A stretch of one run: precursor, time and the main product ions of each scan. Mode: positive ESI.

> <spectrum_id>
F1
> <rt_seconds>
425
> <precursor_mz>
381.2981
# m/e  INTENSITY [%]
126.9797  12
130.9995  42
140.9972  24
143.0001  38
144.9951  13
151.0047  15
152.9950  32
153.0197  14
154.9933  15
155.0135  19
157.0156  23
165.0183  14
167.0097  20
167.0378  16
169.0050  21
170.9942  86
172.9899  20
174.9879  48
176.9862  23
181.0517  30
184.9860  46
185.0112  100
186.9813  14
187.0050  35
189.0058  51
190.9996  17
195.0678  23
199.0010  48
199.0257  40
200.9936  25
201.0209  19
203.0197  23
209.0839  15
213.0429  19
225.0413  13
341.1783  14

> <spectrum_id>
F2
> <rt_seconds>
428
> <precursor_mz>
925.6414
# m/e  INTENSITY [%]
109.1005  3
133.0849  8
144.0758  4
177.1136  4
190.1212  3
462.3336  3
841.9734  3
921.6075  4
921.8569  3
922.0120  100
922.6467  5
923.0135  34
923.6017  4
923.6631  4
924.0080  4
925.6407  58

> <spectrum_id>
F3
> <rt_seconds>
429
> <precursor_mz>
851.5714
# m/e  INTENSITY [%]
87.0458  3
89.0610  6
95.0860  4
133.0857  4
140.0678  4
146.0990  4
161.1304  3
166.0881  2
177.1075  4
188.1074  4
357.2743  2
495.3828  5
519.3320  3
704.3964  3
781.4344  3
804.6866  3
804.7533  3
809.1946  6
837.2627  2
847.4979  3
848.3074  3
848.5496  4
848.6564  3
849.4708  4
849.5744  8
851.5707  100

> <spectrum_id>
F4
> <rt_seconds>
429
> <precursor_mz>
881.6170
# m/e  INTENSITY [%]
133.0861  6
140.0692  3
142.9388  2
177.1119  5
321.2161  5
339.2193  9
381.2994  8
439.3193  2
519.2529  2
524.2885  2
526.3552  2
842.2202  4
863.6228  2
875.7426  3
877.5796  3
878.5310  4
879.0263  7
879.2411  2
879.5473  3
879.5984  4
881.6144  100

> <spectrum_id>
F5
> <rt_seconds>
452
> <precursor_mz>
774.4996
# m/e  INTENSITY [%]
89.0598  7
119.0857  6
133.0871  13
144.0772  11
166.0931  10
177.1131  7
221.1375  7
232.1306  5
278.2232  5
488.2737  8
639.3433  5
687.1829  5
710.5989  7
715.4052  6
722.4066  5
732.4196  5
739.8243  5
742.4493  6
743.6533  5
753.4119  5
770.6699  5
771.5030  11
771.6609  10
772.4691  6
772.5394  5
772.8582  6
774.5085  100

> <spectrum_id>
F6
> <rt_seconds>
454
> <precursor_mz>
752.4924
# m/e  INTENSITY [%]
133.0849  11
144.0760  11
147.1161  6
166.0875  9
177.1121  14
199.0941  7
255.2107  5
357.2754  11
660.9744  5
674.7719  5
678.7816  5
683.9915  5
686.9912  7
704.9979  5
713.8108  5
722.6121  9
722.8276  5
729.6254  5
740.0212  5
740.4068  5
748.8333  16
749.0424  12
749.2291  16
749.4448  10
749.5424  7
750.1668  5
750.4931  11
750.8823  7
750.9578  6
752.4887  100

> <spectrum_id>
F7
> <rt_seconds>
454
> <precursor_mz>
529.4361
# m/e  INTENSITY [%]
133.0966  4
142.9382  16
184.8904  4
198.9739  4
458.4012  100
459.4034  37
460.4068  8
529.4333  11

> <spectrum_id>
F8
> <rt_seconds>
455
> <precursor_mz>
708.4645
# m/e  INTENSITY [%]
89.0600  5
95.0844  3
133.0863  4
144.0775  5
166.0878  4
177.1116  4
199.0913  3
525.2872  2
678.1768  4
678.3891  4
678.5836  4
692.3954  2
695.7892  5
695.9979  5
696.1920  3
696.3860  2
704.7967  9
704.9984  7
705.2066  6
705.3945  5
705.4911  3
705.5956  3
706.4750  3
706.8150  4
708.4644  100

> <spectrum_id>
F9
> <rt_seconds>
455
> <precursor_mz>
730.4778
# m/e  INTENSITY [%]
89.0597  5
115.0751  4
133.0886  4
144.0766  13
166.0898  9
177.1112  5
184.0739  10
414.3038  4
669.2086  4
685.4343  7
686.4349  36
687.4471  13
688.1382  4
695.7845  4
696.0029  6
696.1874  4
696.3945  4
702.2328  4
710.5682  6
713.6049  4
713.8021  7
727.4833  5
728.0135  5
728.1567  5
728.4673  8
728.8005  6
730.4763  100

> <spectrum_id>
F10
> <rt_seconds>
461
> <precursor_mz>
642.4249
# m/e  INTENSITY [%]
89.0587  5
111.0442  3
133.0868  4
144.0787  3
177.1128  8
188.1024  3
210.1135  2
221.1220  3
222.0753  2
301.1600  3
312.3012  2
386.3801  5
625.3413  4
625.5566  3
634.3583  4
639.4628  5
639.7513  3
640.0729  4
640.4122  7
640.4755  5
642.4250  100

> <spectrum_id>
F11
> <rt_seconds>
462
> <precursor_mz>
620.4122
# m/e  INTENSITY [%]
125.9915  4
269.9361  4
289.9425  7
291.9382  3
329.9594  4
331.9542  9
333.9488  3
337.2348  3
351.9596  9
353.9545  5
373.9637  4
393.9704  22
395.9671  5
413.9774  13
415.9749  14
455.9875  18
457.9847  5
475.9940  20
477.9888  38
478.9915  5
540.0062  100
541.0076  12
558.0175  34
559.0186  3
617.4767  14
618.4777  6
620.4107  29

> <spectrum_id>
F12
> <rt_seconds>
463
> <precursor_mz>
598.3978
# m/e  INTENSITY [%]
84.0434  2
85.1026  3
89.0616  4
107.0852  3
119.0846  2
125.0956  2
133.0855  4
139.1117  3
166.0931  4
177.1133  3
191.1429  2
213.0878  2
279.2300  4
311.3115  3
316.2004  7
318.2157  7
406.3873  2
541.4581  2
559.4630  2
577.4941  3
581.4308  2
595.3515  2
595.4331  12
596.4380  6
596.6036  2
598.3982  100
